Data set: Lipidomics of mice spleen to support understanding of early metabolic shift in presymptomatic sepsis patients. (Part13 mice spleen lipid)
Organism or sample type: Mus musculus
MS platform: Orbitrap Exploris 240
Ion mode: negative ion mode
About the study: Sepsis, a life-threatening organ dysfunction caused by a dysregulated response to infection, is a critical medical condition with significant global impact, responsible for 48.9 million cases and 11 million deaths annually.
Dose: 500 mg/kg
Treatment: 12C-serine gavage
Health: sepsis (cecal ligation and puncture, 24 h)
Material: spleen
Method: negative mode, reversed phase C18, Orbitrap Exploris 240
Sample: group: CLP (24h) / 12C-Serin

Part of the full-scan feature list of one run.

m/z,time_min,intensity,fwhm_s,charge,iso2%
816.071,6.56,1.1e6,6,-,-
878.076,6.56,8.7e5,6,1,50
868.049,6.56,8.3e5,6,1,67
849.120,6.56,4.1e5,8,-,-
807.042,6.56,4.0e5,5,-,-
742.156,6.56,3.8e5,5,-,-
769.189,6.56,2.4e5,4,-,-
845.082,6.56,2.1e5,5,-,-
842.147,6.57,6.8e5,8,1,64
661.109,6.57,6.7e5,6,1,44
876.575,6.57,6.6e5,7,1,-
203.074,6.57,6.1e5,6,-,-
871.047,6.57,5.0e5,6,-,-
834.116,6.57,4.9e5,5,1,-
201.071,6.57,4.6e5,7,-,-
832.043,6.57,4.5e5,5,-,-
772.147,6.57,4.4e5,7,-,-
743.156,6.57,3.0e5,6,1,-
783.099,6.57,2.9e5,7,-,-
595.072,6.58,8.0e5,3,-,-
826.100,6.58,5.9e5,8,1,-
567.089,6.58,4.1e5,7,-,-
896.083,6.58,3.3e5,7,1,-
522.083,6.59,9.8e5,6,-,-
523.081,6.59,5.8e5,7,-,-
725.144,6.59,4.6e5,6,-,-
227.494,6.59,3.0e5,9,-,-
568.087,6.59,2.6e5,6,-,-
594.185,6.60,7.8e5,7,-,-
611.132,6.60,4.6e5,6,1,-
689.168,6.60,4.4e5,6,-,-
553.233,6.61,4.0e5,3,-,-
592.193,6.62,6.1e5,3,-,-
207.837,6.62,3.6e5,7,-,-
1008.149,6.62,2.4e5,3,-,-
806.104,6.62,2.3e5,5,-,-
569.195,6.63,6.2e5,6,1,71
897.152,6.63,5.4e5,6,-,-
205.840,6.63,4.3e5,5,-,-
215.868,6.64,8.9e5,7,-,-
